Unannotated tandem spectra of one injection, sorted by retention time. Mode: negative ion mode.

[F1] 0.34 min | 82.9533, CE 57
82.9532 100
66.9583 13

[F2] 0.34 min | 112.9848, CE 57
112.9848 3
68.9949 100

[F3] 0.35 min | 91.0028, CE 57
86.3058 100
81.0544 95
65.7498 82
58.3824 89

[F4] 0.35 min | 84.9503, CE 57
84.9503 100
71.5051 1
68.9554 16
63.6610 2
61.0682 1

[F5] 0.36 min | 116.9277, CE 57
116.9278 100
99.9249 72
73.0284 4

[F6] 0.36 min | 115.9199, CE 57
115.9199 100
99.9250 74
87.9757 6

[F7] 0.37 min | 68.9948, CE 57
68.9948 100
53.0785 4

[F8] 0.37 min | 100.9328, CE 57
100.9332 100
70.4321 42
62.6644 49

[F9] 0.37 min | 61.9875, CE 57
61.9874 100
59.1905 2
59.1851 3
58.6560 3

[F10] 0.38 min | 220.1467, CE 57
220.1467 100
205.1229 33
148.0524 26
124.9290 14
120.0143 18
119.9461 14
104.9438 17
81.9269 16
59.9637 15

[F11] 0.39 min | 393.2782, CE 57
256.9915 97
252.3578 95
154.7372 87
153.2417 86
136.5551 99
94.7344 76
86.1832 89
85.7649 80
78.3311 91
75.0807 95
73.6651 100
64.6302 98
57.2271 82

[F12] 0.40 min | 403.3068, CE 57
277.7349 100
256.9872 99
141.8817 95
84.9930 86

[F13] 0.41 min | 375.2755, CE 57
302.5526 100
242.4959 91
101.0679 77
88.8592 83
70.1151 83
69.1814 80
59.2752 75

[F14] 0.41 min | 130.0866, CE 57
130.0866 100
121.7793 5
92.1891 5
83.6141 6
72.1728 5
51.5623 5

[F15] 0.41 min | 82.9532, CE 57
82.9532 100
66.9583 12

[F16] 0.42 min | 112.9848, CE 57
112.9847 4
68.9948 100

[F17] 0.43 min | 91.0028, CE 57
82.5848 100
73.8059 81
72.4112 93
58.5943 92

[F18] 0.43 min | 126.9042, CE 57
126.9043 100
96.0419 1
84.8730 1
83.0491 1
80.9643 27
79.9565 49
63.9613 2

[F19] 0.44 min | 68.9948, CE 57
68.9948 100
52.8315 5
50.9011 5

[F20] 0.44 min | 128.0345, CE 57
128.0345 100
114.2757 7
89.6532 8
80.9558 9
79.9565 24
60.4772 6

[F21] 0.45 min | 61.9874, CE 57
61.9874 100

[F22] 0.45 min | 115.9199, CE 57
115.9200 100
99.9250 77
60.0541 7

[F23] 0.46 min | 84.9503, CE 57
84.9503 100
80.0379 1
68.9554 12

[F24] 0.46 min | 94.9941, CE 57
94.9940 100
86.3580 10
78.7587 9
56.8752 9
55.4547 8
54.1770 9

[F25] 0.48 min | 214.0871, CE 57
214.0866 15
177.9031 8
170.1180 100
142.1231 9
130.0866 19
90.0345 6
66.0340 51
54.9813 5

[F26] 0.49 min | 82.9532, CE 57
82.9532 100
66.9583 12

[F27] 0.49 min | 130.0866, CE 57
130.0866 100
106.4756 3
54.7354 3

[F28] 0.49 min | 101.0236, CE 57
101.0237 100
57.0337 72

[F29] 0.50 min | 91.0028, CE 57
68.1494 100
66.9519 94
58.6254 80

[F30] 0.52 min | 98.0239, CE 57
98.0239 100
91.9296 23
91.6976 20
77.7592 21
77.6059 22
70.4748 28
64.5889 26
59.1110 20
53.3234 23
53.3204 20

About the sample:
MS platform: Thermo Q Exactive HF hybrid Orbitrap
Study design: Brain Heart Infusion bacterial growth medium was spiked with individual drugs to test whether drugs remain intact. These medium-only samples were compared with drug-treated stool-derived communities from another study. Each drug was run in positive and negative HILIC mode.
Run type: pooled QC
Sample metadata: chromatography: HILIC; ACQUITY UPLC BEH Amide (150 x 2.1mm,1.7um); factor: Pool; material: Media
Title: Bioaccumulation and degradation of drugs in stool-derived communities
